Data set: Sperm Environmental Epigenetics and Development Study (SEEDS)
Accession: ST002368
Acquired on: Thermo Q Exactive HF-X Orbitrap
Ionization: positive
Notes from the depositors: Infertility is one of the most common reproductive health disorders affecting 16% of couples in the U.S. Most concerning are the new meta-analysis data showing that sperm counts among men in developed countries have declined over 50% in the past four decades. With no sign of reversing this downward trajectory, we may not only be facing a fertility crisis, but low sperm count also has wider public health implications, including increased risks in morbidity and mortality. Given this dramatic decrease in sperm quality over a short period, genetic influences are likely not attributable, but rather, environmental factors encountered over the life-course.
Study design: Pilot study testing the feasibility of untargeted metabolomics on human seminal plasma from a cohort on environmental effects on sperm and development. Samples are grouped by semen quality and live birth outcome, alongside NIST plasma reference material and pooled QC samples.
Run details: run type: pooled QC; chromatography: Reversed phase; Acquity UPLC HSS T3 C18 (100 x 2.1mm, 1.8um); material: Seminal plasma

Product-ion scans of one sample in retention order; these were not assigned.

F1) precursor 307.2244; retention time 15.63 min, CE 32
51.940:18 80.947:43 84.959:16 102.948:16 202.872:67 203.873:26 204.874:31 218.871:61 219.872:34 220.883:100 221.879:35 222.883:44 242.905:20 260.840:23 278.850:45 279.841:20 292.922:19

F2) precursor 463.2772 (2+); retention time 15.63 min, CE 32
80.948:21 81.774:10 125.466:11 453.899:14 903.571:100 904.561:44

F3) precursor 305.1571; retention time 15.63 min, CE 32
51.940:7 67.935:8 84.938:3 201.866:13 202.873:32 203.879:11 216.889:5 217.862:4 218.868:38 219.874:13 220.884:49 221.886:4 232.884:4 234.900:8 242.904:7 276.850:6 290.961:12 305.159:100

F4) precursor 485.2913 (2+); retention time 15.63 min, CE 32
80.948:2 89.059:1 302.745:1 313.964:1 338.781:1 375.773:1 426.826:2 485.292:100 861.467:1 947.591:9 948.592:3

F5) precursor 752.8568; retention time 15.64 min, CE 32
80.948:71 405.863:70 439.919:93 598.879:100

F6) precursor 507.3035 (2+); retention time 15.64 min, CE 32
71.982:19 80.948:22 92.688:19 991.581:100 992.602:36

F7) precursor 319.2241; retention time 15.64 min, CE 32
51.941:8 67.935:16 84.937:12 102.948:10 118.943:4 201.865:13 202.873:56 203.878:16 216.891:8 218.868:66 218.916:4 219.871:18 220.884:100 221.882:12 230.870:6 234.901:12 304.940:29 319.228:62

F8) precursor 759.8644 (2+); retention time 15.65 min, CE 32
184.074:8 291.805:6 331.798:5 405.875:11 423.884:5 435.920:11 439.915:22 440.915:5 453.929:10 538.869:5 584.897:6 596.897:16 597.900:9 598.891:100 599.893:30 600.894:7 757.867:16 920.836:11

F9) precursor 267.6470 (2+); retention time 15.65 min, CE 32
57.070:7 86.096:6 104.107:20 112.991:17 120.519:11 129.525:31 148.532:100 149.034:6 157.538:73 158.039:6 164.546:15 184.074:30 210.970:6 240.099:9 258.642:21 267.647:50 296.059:7 313.206:9

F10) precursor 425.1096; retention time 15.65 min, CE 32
80.948:1 95.086:1 104.107:2 133.904:1 146.870:1 154.879:1 184.073:2 252.268:6 253.271:2 256.002:2 263.241:1 264.268:1 270.278:3 281.138:1 365.196:9 425.107:100

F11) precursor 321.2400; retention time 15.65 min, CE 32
57.071:1 71.086:2 81.070:1 86.097:2 95.086:2 104.108:2 188.882:2 204.875:4 206.890:3 207.058:2 220.876:2 222.886:4 289.183:3 306.946:4 321.243:100

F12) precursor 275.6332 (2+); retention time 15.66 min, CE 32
57.070:34 71.086:23 81.070:16 85.101:22 86.096:14 95.085:23 104.107:36 109.101:16 140.543:21 149.549:43 156.019:22 156.520:25 237.995:14 252.956:20 256.003:100 275.631:23 312.030:45 330.040:35

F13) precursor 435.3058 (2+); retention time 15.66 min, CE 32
86.096:12 125.000:5 181.053:4 184.073:100 256.004:10 264.268:27 265.270:5 425.802:34 426.298:17 426.800:9

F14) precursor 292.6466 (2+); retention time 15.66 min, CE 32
57.070:59 71.086:52 81.070:29 85.101:37 95.086:51 104.107:44 109.101:26 149.549:26 150.050:34 150.548:26 240.099:61 256.014:71 276.132:35 312.026:33 314.030:100 315.030:29 330.034:26 332.040:28

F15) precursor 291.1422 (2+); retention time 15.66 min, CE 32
57.070:37 71.086:33 85.101:23 95.086:31 104.107:33 149.549:50 156.020:28 156.519:25 184.074:21 240.100:24 252.956:21 256.003:100 266.628:22 268.664:28 275.134:25 275.631:60 312.030:59 330.040:40

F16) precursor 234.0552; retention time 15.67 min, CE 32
90.947:8 99.044:8 111.919:7 142.982:10 145.049:100 158.974:8

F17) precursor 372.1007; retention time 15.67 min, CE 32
73.047:12 86.097:4 104.107:5 203.875:5 219.869:5 283.263:100 285.007:5 286.008:11 305.942:9 311.932:6 323.952:7 356.073:14

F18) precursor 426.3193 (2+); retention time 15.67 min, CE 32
86.096:10 104.107:6 129.525:4 162.947:10 175.723:2 180.958:15 184.073:15 198.970:9 234.632:4 240.031:7 243.637:4 258.041:3 264.269:21 265.271:3 366.201:4 417.313:30 417.816:13 426.324:100

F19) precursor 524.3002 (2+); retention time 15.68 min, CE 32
86.096:29 104.107:94 105.111:7 125.001:9 184.074:100 185.076:9 282.005:22 314.029:7 478.330:41 479.333:14 494.227:7 496.213:8 496.358:32 497.344:7 524.302:13 551.267:7 552.259:34 553.266:9

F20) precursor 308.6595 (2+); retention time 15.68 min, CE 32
57.070:25 71.086:24 81.070:12 85.101:16 95.086:23 104.107:12 109.101:14 185.532:11 239.237:17 240.100:38 256.025:50 258.004:16 276.633:21 285.639:11 312.016:12 314.030:100 315.031:12 332.040:25

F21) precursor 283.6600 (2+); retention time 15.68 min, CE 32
57.070:4 104.107:15 112.991:11 120.519:6 129.525:18 148.532:69 149.034:5 157.538:49 164.545:9 184.073:20 240.100:7 258.642:18 259.144:5 267.647:100 268.149:23 276.652:8 296.057:4 313.204:8

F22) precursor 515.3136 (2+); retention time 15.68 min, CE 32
86.096:10 104.107:100 184.074:5 313.275:5 478.335:12 485.776:7 515.313:47

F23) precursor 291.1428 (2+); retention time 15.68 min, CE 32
57.070:39 71.085:38 85.101:24 95.086:27 104.107:30 140.543:29 149.549:50 156.020:34 156.518:25 237.993:25 252.956:26 256.003:100 266.628:28 268.664:30 275.135:29 275.632:62 312.029:68 330.039:45

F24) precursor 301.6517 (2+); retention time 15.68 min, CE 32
63.520:17 71.085:24 141.089:22 142.097:19 173.131:22 184.075:24 193.054:21 212.955:32 213.113:25 213.955:50 287.024:100 314.024:22

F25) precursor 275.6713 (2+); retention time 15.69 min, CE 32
57.070:60 71.085:52 83.085:26 85.101:34 89.059:49 95.086:32 104.107:38 107.070:47 140.545:22 149.549:43 156.020:22 156.519:29 219.948:41 237.993:26 252.956:24 256.001:100 312.030:67 330.034:54

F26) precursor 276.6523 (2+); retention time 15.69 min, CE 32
57.070:16 72.937:22 86.096:14 95.086:16 109.102:14 187.099:14 190.875:32 206.868:24 208.882:47 217.933:15 219.950:22 224.878:13 230.919:20 235.170:100 256.013:22 312.026:16 314.028:23 449.201:25

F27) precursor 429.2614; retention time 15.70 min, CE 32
171.005:37 184.074:68 189.017:46 301.142:100 317.137:50 404.308:54 413.309:65

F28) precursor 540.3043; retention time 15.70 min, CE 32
86.095:11 104.107:100 184.073:16 195.946:22 213.956:21 238.966:22 246.047:31 264.059:25 268.969:16 269.981:20 302.076:16 302.799:11 452.179:19 477.194:23 484.276:19 502.292:19 508.221:12 540.307:36

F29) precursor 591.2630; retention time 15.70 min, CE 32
59.074:51 86.097:48 104.107:100 307.027:82 315.017:53 325.042:52 437.200:91 438.216:52

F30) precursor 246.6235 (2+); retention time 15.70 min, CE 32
136.932:51 154.942:32 157.086:27 171.004:24 183.913:58 192.957:19 201.015:46 203.031:30 210.966:27 213.957:35 215.033:29 215.090:26 217.953:31 219.028:58 233.042:70 431.187:21 449.197:100 450.201:18

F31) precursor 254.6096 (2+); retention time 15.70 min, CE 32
57.070:49 71.086:42 80.948:56 84.960:85 98.985:32 173.132:75 190.968:35 194.999:38 195.946:36 208.980:51 212.961:32 213.010:76 213.955:100 222.994:90 226.985:32 240.998:38 241.042:61 269.984:40

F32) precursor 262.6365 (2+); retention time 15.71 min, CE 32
136.931:25 154.942:21 172.954:7 173.082:4 192.958:13 208.885:5 210.968:20 228.979:6 375.166:4 393.167:4 431.185:22 432.199:4 449.197:100 450.200:17 463.214:6

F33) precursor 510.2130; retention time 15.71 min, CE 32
184.074:9 185.946:6 213.940:25 215.957:42 228.939:7 269.966:11 271.983:100 510.209:15

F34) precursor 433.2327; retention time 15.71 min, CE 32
57.070:9 71.085:8 81.069:6 85.101:7 95.085:7 120.966:36 176.991:7 184.074:26 195.003:31 255.003:6 264.264:8 313.274:100 353.259:9 373.128:8 391.149:6 415.221:24 424.294:11 424.800:26

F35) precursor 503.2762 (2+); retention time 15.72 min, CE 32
81.070:4 83.085:4 95.085:6 104.107:5 120.966:83 145.998:5 164.008:82 165.010:8 184.072:5 195.002:5 339.289:9 340.293:84 362.274:10 459.250:13 460.252:100

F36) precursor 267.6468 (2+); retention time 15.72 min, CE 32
57.071:23 69.070:21 81.070:31 83.086:27 95.086:42 97.101:23 106.964:35 109.101:35 148.532:39 157.538:28 195.947:38 213.957:100 220.957:33 226.941:24 238.966:20 267.645:22 269.985:30 473.171:16

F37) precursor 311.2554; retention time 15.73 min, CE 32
69.070:53 73.046:33 80.948:64 81.069:42 91.057:34 95.085:46 107.053:32 225.043:100 282.843:33 296.911:33 302.796:45

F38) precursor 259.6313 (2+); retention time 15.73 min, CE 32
136.932:16 154.942:17 168.926:18 175.113:17 185.030:19 185.928:22 197.030:13 203.939:25 212.945:21 213.960:35 215.040:84 218.871:13 219.875:19 231.971:18 245.051:100 246.052:13 457.204:23 475.214:46

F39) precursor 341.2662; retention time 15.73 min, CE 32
341.266:100

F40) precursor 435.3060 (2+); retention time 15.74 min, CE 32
86.096:14 125.000:5 184.073:100 256.002:11 264.268:28 265.271:7 425.801:32 426.304:16 426.800:9

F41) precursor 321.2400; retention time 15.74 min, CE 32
80.949:3 82.924:2 82.944:2 84.938:3 144.994:3 199.966:2 203.872:3 204.873:7 206.888:5 220.869:4 222.883:6 289.181:4 302.790:2 306.939:4 321.244:100

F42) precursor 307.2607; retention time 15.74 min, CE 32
51.940:27 67.935:27 80.948:46 95.086:31 201.866:22 202.874:64 203.870:42 204.873:36 205.879:25 218.868:60 219.869:29 220.884:100 221.881:41 222.883:55 236.897:23 260.842:29 278.850:44 292.967:27

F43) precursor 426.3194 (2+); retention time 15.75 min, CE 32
86.096:8 104.107:4 129.523:5 162.946:11 180.957:13 184.073:12 189.016:3 198.967:9 234.632:3 240.032:9 243.638:5 264.268:18 265.272:3 301.140:11 366.199:3 417.313:27 417.816:11 426.323:100

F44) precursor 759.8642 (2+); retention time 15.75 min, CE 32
184.074:10 291.804:6 307.800:5 405.874:13 435.922:10 437.919:5 439.915:22 440.918:5 453.927:10 538.870:5 584.902:8 596.897:15 597.900:8 598.891:100 599.892:28 600.894:7 757.866:18 920.842:11

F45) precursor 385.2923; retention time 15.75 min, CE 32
80.947:1 385.292:100

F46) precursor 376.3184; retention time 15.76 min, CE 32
80.948:3 94.073:1 113.959:1 266.984:1 274.299:1 296.960:2 348.406:2 376.320:100

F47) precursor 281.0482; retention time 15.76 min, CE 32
57.070:43 69.070:44 80.948:65 81.069:97 83.086:50 85.028:40 95.085:93 99.044:44 109.100:78 123.118:37 165.090:62 180.887:100 208.881:92 222.898:42 226.894:83 238.895:88 263.235:50 281.048:50

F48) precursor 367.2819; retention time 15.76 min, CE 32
80.948:5 338.929:3 367.284:100

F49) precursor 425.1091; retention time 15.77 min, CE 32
65.921:5 80.948:11 184.073:16 256.003:18 264.268:16 281.137:14 365.195:43 425.104:100

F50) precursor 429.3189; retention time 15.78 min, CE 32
80.949:1 86.096:1 169.121:1 184.074:1 189.015:1 301.140:2 317.136:2 404.307:1 413.309:2 413.812:1 429.325:100

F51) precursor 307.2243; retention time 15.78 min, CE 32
67.935:15 72.936:15 80.948:24 95.085:21 202.873:66 203.874:16 204.874:25 218.870:34 219.873:21 220.884:100 221.881:22 222.883:57 278.848:27 292.968:18

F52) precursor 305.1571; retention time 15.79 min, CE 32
51.940:6 67.935:11 84.937:3 201.865:12 202.873:31 203.880:10 216.887:4 217.862:3 218.868:37 219.874:15 220.884:50 221.884:4 230.867:4 234.901:7 242.905:5 276.851:4 290.962:13 305.158:100

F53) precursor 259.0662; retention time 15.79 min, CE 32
80.948:11 82.945:12 84.960:15 129.019:5 167.020:9 185.030:28 185.929:6 197.031:13 201.025:8 212.947:16 213.956:5 215.040:91 218.870:14 219.873:7 227.048:14 230.958:8 231.036:7 245.050:100

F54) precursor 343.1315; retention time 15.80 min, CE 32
80.948:44 139.002:37 157.010:32 240.229:70 283.256:100 294.954:56

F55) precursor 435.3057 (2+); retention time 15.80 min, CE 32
86.096:12 125.000:4 181.053:4 184.073:100 256.003:10 264.268:26 265.273:6 425.801:31 426.301:14 426.801:11 435.311:14

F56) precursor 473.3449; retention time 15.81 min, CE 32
80.948:1 87.947:1 302.798:1 400.060:1 473.346:100

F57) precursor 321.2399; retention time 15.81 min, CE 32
57.071:25 80.948:56 143.027:23 163.006:38 203.871:32 204.874:72 206.887:59 220.871:27 222.883:100 289.180:34 306.943:79

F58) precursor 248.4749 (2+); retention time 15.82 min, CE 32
80.948:34 99.080:62 146.974:31 159.066:100 163.039:30 170.959:34 184.887:21 188.969:55 189.014:29 192.910:22 202.895:53 202.984:37 216.016:37 220.906:68 227.452:52 227.957:44 229.448:24 236.457:37

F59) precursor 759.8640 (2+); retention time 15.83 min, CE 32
184.073:12 291.805:6 397.907:6 405.873:10 435.920:10 437.916:5 439.915:24 440.917:5 453.930:10 538.869:5 584.901:7 596.897:17 597.898:8 598.891:100 599.893:30 600.888:8 757.869:20 920.841:11

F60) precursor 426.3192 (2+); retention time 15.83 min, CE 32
86.096:8 93.070:3 104.107:4 129.525:5 162.947:11 180.957:15 184.073:13 198.968:9 234.634:3 240.031:7 243.640:4 258.045:3 264.269:21 265.271:3 417.314:28 417.816:10 426.322:100 528.316:3
